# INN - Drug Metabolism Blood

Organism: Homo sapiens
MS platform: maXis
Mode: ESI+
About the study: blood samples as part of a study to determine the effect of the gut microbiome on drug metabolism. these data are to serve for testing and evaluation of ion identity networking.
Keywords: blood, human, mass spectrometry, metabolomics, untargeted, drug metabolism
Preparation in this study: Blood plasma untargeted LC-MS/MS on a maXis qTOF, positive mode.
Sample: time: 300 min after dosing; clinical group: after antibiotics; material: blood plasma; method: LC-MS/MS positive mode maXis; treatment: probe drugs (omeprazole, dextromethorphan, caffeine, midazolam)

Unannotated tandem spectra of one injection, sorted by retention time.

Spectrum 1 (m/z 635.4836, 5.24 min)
334.1732	3
337.1674	10
339.2527	6
339.3065	4
350.3209	3
459.3992	3
595.3521	7
597.3393	3
632.4553	14
633.4688	100
635.4840	78

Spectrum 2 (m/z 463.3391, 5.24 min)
183.1007	33
199.1420	4
209.1147	9
211.1380	8
239.1643	14
243.1732	5
247.1748	9
263.1759	5
275.2010	6
293.2238	4
303.2299	6
304.2374	5
363.3301	5
387.3331	5
415.3579	5
420.3927	5
444.3599	6
449.3723	8
460.3226	7
461.3241	17
461.3545	14
463.3394	100

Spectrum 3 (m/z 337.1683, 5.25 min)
116.9823	9
145.9969	9
154.9999	10
167.0371	14
170.9917	9
176.9880	12
181.0139	8
185.0099	25
189.0134	10
193.0843	8
194.9942	10
199.0009	14
199.0290	18
213.0256	7
213.0779	7
221.0804	7
225.0487	14
227.0379	7
243.0531	7
281.0992	8
335.1467	23
337.1712	100

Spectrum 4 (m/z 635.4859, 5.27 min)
181.0827	3
183.1019	3
195.1009	2
295.0830	3
311.1293	2
339.2493	5
342.2632	2
350.2770	3
351.2107	4
465.2129	3
493.3189	3
570.3462	3
581.4489	2
591.3279	6
595.3495	4
597.5125	2
607.3620	4
617.0092	2
619.4577	3
632.4627	6
633.4666	51
635.4870	100

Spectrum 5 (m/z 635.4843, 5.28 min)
181.0507	2
183.0954	2
225.1915	2
243.8645	2
335.1346	2
339.2560	3
340.2619	3
353.2223	5
354.1689	2
354.2243	2
393.1959	2
488.2603	2
494.3932	2
511.2089	2
581.2961	2
595.3427	4
597.2856	2
609.4781	2
632.2080	2
632.4596	9
633.4717	42
635.4863	100

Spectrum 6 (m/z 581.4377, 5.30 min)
81.0680	3
101.0578	4
135.0847	3
135.1158	3
171.0818	4
180.1480	3
253.2207	3
263.2424	3
279.2409	4
299.1805	3
304.1763	3
391.3541	3
414.9803	3
449.3887	3
560.4253	4
562.4985	4
563.4597	4
565.3833	5
578.4056	6
579.3701	9
579.4232	20
581.4381	100

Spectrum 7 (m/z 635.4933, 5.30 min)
174.9655	2
210.1973	2
277.0839	3
312.9478	2
317.2112	2
319.1154	2
340.2527	2
353.2383	3
354.2324	2
355.1586	2
441.3481	2
453.0781	2
523.2518	2
594.3520	3
596.3698	2
597.3214	3
615.4626	4
617.4673	4
632.4726	8
633.3588	2
633.4713	43
635.4860	100

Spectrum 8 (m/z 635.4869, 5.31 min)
133.1010	3
158.9998	3
167.1100	4
210.1618	3
320.2320	2
326.1364	2
335.1472	3
339.2488	8
353.2328	2
361.2543	3
445.3626	2
449.2864	3
455.1440	3
461.3517	2
470.3218	2
477.3131	3
517.3225	2
596.3458	3
599.4139	3
632.4672	7
633.4685	58
635.4858	100

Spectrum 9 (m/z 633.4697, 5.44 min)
140.0679	1
317.2083	1
337.2308	2
339.2579	2
351.2084	2
353.2303	2
595.3505	2
597.3337	1
613.4469	5
615.4625	2
629.4484	1
630.4380	4
631.3706	1
631.4543	34
633.4695	100

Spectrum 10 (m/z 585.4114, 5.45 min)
257.1318	4
297.1225	3
299.1352	5
300.1424	3
307.1807	3
337.2388	8
339.2499	4
361.2331	100
362.2395	19
363.2402	5
505.2977	4
567.4102	3
567.4563	4
583.2570	5
583.4005	8
583.4400	5
585.4093	73

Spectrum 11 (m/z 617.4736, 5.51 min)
279.2372	3
281.2509	4
299.2612	6
337.2371	4
614.4457	14
615.4586	91
617.4746	100

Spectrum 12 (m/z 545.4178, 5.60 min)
147.1205	7
170.1273	6
175.1521	7
193.1665	8
207.1795	7
245.2288	7
249.1615	6
249.1927	6
263.2392	6
279.2324	5
281.2439	19
282.2516	9
299.2602	14
401.3449	5
493.3994	5
506.4417	11
524.4343	9
531.4482	8
542.3924	9
543.4028	100
543.4877	8
545.4135	91
